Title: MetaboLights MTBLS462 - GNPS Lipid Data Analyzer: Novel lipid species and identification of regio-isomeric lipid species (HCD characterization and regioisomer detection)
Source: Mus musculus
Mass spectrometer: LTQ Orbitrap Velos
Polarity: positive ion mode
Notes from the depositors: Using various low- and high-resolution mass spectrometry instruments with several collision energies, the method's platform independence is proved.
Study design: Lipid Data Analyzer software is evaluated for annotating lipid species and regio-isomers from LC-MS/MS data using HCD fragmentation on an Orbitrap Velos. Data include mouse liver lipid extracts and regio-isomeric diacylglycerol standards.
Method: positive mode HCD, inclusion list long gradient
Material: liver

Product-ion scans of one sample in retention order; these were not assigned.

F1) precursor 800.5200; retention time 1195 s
669.436; 5
634.883; 6
617.455; 60
595.473; 10
503.267; 7
495.438; 5
433.893; 5
422.061; 4
339.718; 5
312.014; 5
261.282; 6
222.901; 5
184.074; 100
146.982; 18

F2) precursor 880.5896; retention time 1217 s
866.875; 6
623.264; 7
564.964; 6
393.360; 7
391.334; 7
335.363; 5
290.091; 7
287.994; 13
286.990; 100
254.052; 6
159.969; 6

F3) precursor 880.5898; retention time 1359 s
793.474; 100
697.513; 11
623.475; 10
611.471; 9
594.258; 5
509.206; 10
465.237; 13
430.739; 6
305.980; 81
289.984; 8
269.199; 5
240.228; 6
180.904; 6
166.072; 6
146.981; 5
135.120; 6
128.070; 5
106.964; 6

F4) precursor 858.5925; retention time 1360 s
673.515; 11
651.535; 6
207.998; 20
184.073; 100

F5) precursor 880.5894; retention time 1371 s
804.706; 9
793.476; 15
699.434; 6
627.466; 10
623.489; 9
565.627; 6
500.423; 6
346.801; 6
340.941; 6
305.981; 100
132.148; 5
125.849; 6
104.107; 11

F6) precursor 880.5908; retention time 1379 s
793.471; 100
746.469; 6
627.499; 11
610.739; 6
509.207; 14
507.281; 6
465.231; 11
460.373; 6
323.963; 6
305.980; 25
239.776; 6
215.918; 6
189.228; 7
185.091; 6
171.927; 5
170.984; 5
137.914; 6

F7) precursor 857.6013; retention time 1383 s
846.431; 7
771.482; 74
738.538; 7
713.103; 7
673.515; 53
651.531; 24
466.005; 6
432.785; 6
386.697; 6
382.863; 6
377.376; 6
349.701; 6
280.204; 6
207.998; 88
184.073; 100

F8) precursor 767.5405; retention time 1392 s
733.531; 4
709.478; 48
692.549; 3
649.498; 6
634.224; 4
627.525; 63
626.520; 9
599.503; 100
585.485; 44
563.502; 9
556.451; 3
417.176; 4
392.322; 4
314.825; 3
313.274; 26
261.876; 3
203.179; 7
202.974; 3
184.073; 13
170.058; 22
146.982; 25

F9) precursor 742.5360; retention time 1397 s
601.509; 100
600.503; 13
599.506; 7
315.279; 8
314.277; 17
313.272; 11

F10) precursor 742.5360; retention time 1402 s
601.509; 100
600.504; 12
599.503; 8
315.278; 6
314.277; 18
313.274; 11

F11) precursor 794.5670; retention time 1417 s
735.491; 10
615.100; 6
611.503; 31
589.521; 18
555.481; 5
425.357; 7
397.302; 6
186.072; 6
185.077; 17
184.073; 100
178.157; 6
146.982; 26
125.839; 6

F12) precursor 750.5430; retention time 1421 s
595.389; 5
499.572; 5
485.053; 5
460.350; 6
398.457; 5
387.281; 73
386.278; 100
385.274; 48
366.268; 8
365.267; 17
364.259; 13
153.929; 6
150.872; 5

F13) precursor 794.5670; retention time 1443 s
735.495; 15
653.545; 7
611.500; 74
589.518; 36
465.237; 5
184.073; 100
146.982; 64

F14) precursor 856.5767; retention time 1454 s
838.850; 6
797.508; 60
769.475; 75
673.515; 100
651.528; 13
612.953; 6
330.200; 5
257.950; 4
228.911; 5
225.106; 5
198.007; 5
192.231; 5
159.119; 5
146.980; 7
104.995; 4

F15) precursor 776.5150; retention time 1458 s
776.518; 41
733.477; 51
653.506; 3
635.500; 100
613.520; 16
386.277; 4
184.073; 5
164.008; 37
120.966; 7

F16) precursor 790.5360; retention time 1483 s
747.495; 9
727.056; 5
705.496; 7
704.468; 6
649.517; 100
643.822; 5
627.535; 45
607.767; 6
577.302; 6
491.252; 10
402.485; 5
332.687; 5
296.805; 6
186.870; 6
186.078; 24
185.077; 21
184.073; 59
164.008; 47
145.995; 4
133.086; 8
130.939; 6
120.966; 19

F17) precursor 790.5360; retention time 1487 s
743.470; 4
649.515; 77
627.535; 32
607.085; 4
595.959; 5
588.525; 7
504.354; 6
360.668; 6
331.279; 5
329.717; 5
322.827; 4
189.010; 5
187.082; 6
186.078; 36
185.077; 33
184.073; 100
182.038; 5
179.144; 5
164.008; 37
159.077; 4
126.918; 6
125.862; 4
120.966; 19

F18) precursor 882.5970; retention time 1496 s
823.521; 9
699.532; 100
691.508; 4
677.548; 11
658.454; 5
653.499; 5
652.521; 8
431.282; 4
242.894; 4
214.216; 5
159.879; 4
146.982; 32

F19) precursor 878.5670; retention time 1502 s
832.569; 5
810.588; 37
802.352; 3
791.454; 4
751.514; 62
750.513; 9
673.961; 3
627.522; 100
626.520; 27
625.515; 15
605.543; 31
604.541; 7
603.534; 6
526.331; 24
506.362; 10
504.477; 3
463.146; 3
187.204; 3
147.985; 6
146.982; 74

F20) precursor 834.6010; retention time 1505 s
775.514; 81
774.512; 11
651.522; 100
650.519; 24
649.514; 9
629.541; 10
184.073; 47
146.981; 14

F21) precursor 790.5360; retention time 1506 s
187.081; 10
186.078; 44
185.077; 42
184.073; 100

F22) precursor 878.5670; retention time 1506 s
832.573; 9
810.589; 36
791.449; 6
751.515; 43
750.508; 9
651.506; 5
627.524; 100
626.521; 29
625.513; 10
605.541; 35
604.540; 7
603.532; 4
594.309; 5
526.330; 36
506.362; 17
372.844; 4
252.049; 6
150.841; 4
147.983; 5
146.982; 59
101.054; 4

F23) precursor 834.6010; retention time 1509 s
834.589; 61
775.515; 77
774.512; 10
651.523; 100
650.519; 24
649.516; 9
629.542; 10
184.073; 38
146.982; 17

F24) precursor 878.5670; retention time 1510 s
821.071; 6
810.592; 32
791.453; 10
751.517; 52
750.509; 6
734.156; 5
702.871; 4
659.545; 4
627.524; 100
626.519; 20
625.515; 9
605.540; 31
604.536; 6
526.329; 32
506.362; 14
397.980; 5
382.328; 6
320.969; 5
271.742; 4
259.017; 5
252.049; 7
192.858; 4
148.986; 6
147.985; 8
146.982; 66
138.143; 4

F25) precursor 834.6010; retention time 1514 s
834.592; 36
775.517; 40
774.512; 4
651.525; 55
650.519; 11
649.516; 5
629.546; 6
207.998; 4
184.073; 100
146.982; 10

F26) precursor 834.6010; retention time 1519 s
834.599; 27
775.523; 26
651.530; 36
649.513; 3
629.548; 6
207.998; 4
184.074; 100
146.982; 9

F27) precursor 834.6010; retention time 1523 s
834.597; 44
775.523; 48
651.531; 56
629.550; 10
184.073; 100
146.982; 17

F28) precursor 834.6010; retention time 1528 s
834.598; 20
775.521; 19
651.531; 20
629.547; 3
184.073; 100
146.982; 6

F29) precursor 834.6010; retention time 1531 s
834.599; 20
775.520; 18
651.530; 20
629.546; 3
207.999; 4
184.073; 100
146.982; 6

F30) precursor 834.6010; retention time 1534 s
834.602; 14
775.520; 14
651.531; 14
207.998; 5
184.073; 100
146.981; 4

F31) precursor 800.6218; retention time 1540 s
800.633; 92
627.507; 3
184.073; 100

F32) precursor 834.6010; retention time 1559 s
834.599; 41
775.525; 50
747.491; 3
651.532; 58
649.519; 5
629.548; 12
207.998; 11
184.073; 100
146.981; 11
133.086; 6

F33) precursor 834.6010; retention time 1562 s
834.600; 33
775.523; 39
651.532; 50
649.516; 7
629.550; 7
207.999; 9
184.073; 100
146.982; 11
133.085; 4

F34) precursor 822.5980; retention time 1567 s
763.524; 20
639.532; 100
617.550; 47
468.949; 5
465.241; 7
331.332; 5
329.304; 5
263.231; 4
244.776; 4
197.061; 4
184.073; 48
167.980; 8
146.981; 97
117.929; 4

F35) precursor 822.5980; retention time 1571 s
763.526; 25
639.532; 100
629.502; 3
617.551; 55
611.880; 3
580.572; 3
465.235; 9
355.086; 4
184.073; 39
167.980; 7
146.982; 100

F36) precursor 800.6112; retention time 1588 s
757.520; 8
184.073; 100

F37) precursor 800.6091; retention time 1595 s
757.515; 10
662.245; 3
659.531; 5
459.106; 3
184.073; 100
142.027; 4
117.981; 3

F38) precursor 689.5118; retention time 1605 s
689.511; 100
636.820; 2
594.317; 2
524.935; 2
407.260; 2
361.270; 3
359.814; 2
357.280; 2
351.229; 13
341.735; 2
339.289; 11
309.281; 3
295.301; 2
266.702; 2
201.765; 2

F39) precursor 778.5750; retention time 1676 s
770.518; 4
654.606; 100
653.600; 14
630.887; 3
460.883; 3
283.262; 6
238.949; 3
146.981; 4

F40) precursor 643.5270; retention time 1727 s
641.442; 30
640.446; 36
639.449; 33
607.382; 100
593.417; 34
552.313; 57
551.288; 64
496.229; 59
494.845; 27
471.017; 24
427.842; 25
339.294; 38
339.218; 24
310.676; 20
272.731; 21
254.303; 28
226.006; 23
195.934; 33
191.015; 29
180.902; 23
104.982; 24
